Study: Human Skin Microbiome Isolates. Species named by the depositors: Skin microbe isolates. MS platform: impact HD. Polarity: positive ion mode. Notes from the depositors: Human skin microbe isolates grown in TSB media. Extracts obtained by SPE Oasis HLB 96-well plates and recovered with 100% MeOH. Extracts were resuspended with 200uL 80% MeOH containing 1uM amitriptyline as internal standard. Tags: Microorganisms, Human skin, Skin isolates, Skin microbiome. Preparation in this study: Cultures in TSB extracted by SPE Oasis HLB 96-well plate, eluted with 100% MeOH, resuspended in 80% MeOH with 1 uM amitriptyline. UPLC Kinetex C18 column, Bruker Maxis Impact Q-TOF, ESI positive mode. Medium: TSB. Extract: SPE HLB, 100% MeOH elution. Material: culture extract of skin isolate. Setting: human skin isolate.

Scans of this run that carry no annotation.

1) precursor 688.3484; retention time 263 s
460.191(1609)
364.139(1832)
363.135(7148)
336.143(2532)
335.139(10000)
326.196(2097)
268.056(2939)
229.137(884)
211.124(4714)
184.131(1038)
183.126(7539)
148.986(884)
116.040(1197)
70.025(627)

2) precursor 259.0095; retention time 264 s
223.027(657)
184.962(499)
166.998(3083)
166.951(815)
148.985(5674)
130.973(10000)
123.088(282)
116.957(522)
112.960(1098)
98.942(897)
92.985(549)

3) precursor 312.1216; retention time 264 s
312.121(367)
267.114(573)
266.113(5117)
248.099(1597)
213.046(2120)
195.034(795)
194.049(346)
186.050(589)
185.048(10000)
181.055(250)
168.041(656)
167.036(5244)
140.021(407)
130.972(454)

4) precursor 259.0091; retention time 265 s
223.029(551)
202.979(489)
197.106(474)
184.966(602)
166.998(3381)
166.951(1163)
148.985(9956)
130.972(10000)
118.970(468)
112.960(1199)
100.959(623)
98.943(659)
92.986(494)
86.941(623)

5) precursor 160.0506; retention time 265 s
160.050(3706)
148.986(573)
143.045(3005)
142.037(667)
132.052(2817)
130.973(647)
130.036(10000)
117.026(1617)
115.023(1564)
112.959(687)
111.997(667)
105.036(559)
98.941(775)
92.985(1901)

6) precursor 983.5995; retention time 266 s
983.600(10000)
965.593(491)
811.518(444)
625.437(758)
570.360(1418)
396.219(613)
381.246(707)
359.164(448)
343.189(597)
283.224(1281)
230.094(534)
229.080(558)
173.070(526)
170.167(731)

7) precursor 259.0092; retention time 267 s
223.030(519)
197.106(504)
186.959(389)
184.966(904)
166.998(3140)
166.955(624)
148.986(7783)
136.045(449)
131.978(359)
130.973(10000)
112.961(989)
98.940(1178)
92.985(355)

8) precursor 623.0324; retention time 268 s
623.031(8983)
558.016(3091)
541.006(874)
540.003(10000)
477.985(3419)
475.989(2215)
457.977(608)
455.982(1836)
415.964(1584)
413.970(1410)
393.962(2272)
351.950(855)
331.941(1288)
289.929(704)

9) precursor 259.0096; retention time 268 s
223.030(310)
197.107(529)
184.967(408)
166.998(3318)
166.954(804)
148.986(7495)
136.980(290)
130.972(10000)
118.970(416)
112.959(934)
98.942(687)

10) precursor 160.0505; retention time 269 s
160.050(1434)
148.983(506)
144.048(804)
143.044(2024)
142.037(804)
132.050(1615)
131.040(1206)
130.036(10000)
117.027(762)
115.022(2377)
92.985(2148)
83.978(659)
82.945(977)

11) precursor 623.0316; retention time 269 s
623.032(9208)
558.015(3144)
541.006(1032)
540.003(10000)
477.985(3771)
475.990(2285)
457.978(671)
455.982(1991)
415.966(1496)
413.969(1575)
393.962(2332)
351.950(1200)
331.942(1248)
289.929(682)

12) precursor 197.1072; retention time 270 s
197.108(3726)
169.111(3892)
156.056(814)
155.051(777)
154.047(10000)
153.041(1995)
148.987(1023)
141.112(1636)
130.973(792)
124.083(3606)
100.041(1292)
98.027(6191)
72.042(1396)
70.027(5166)
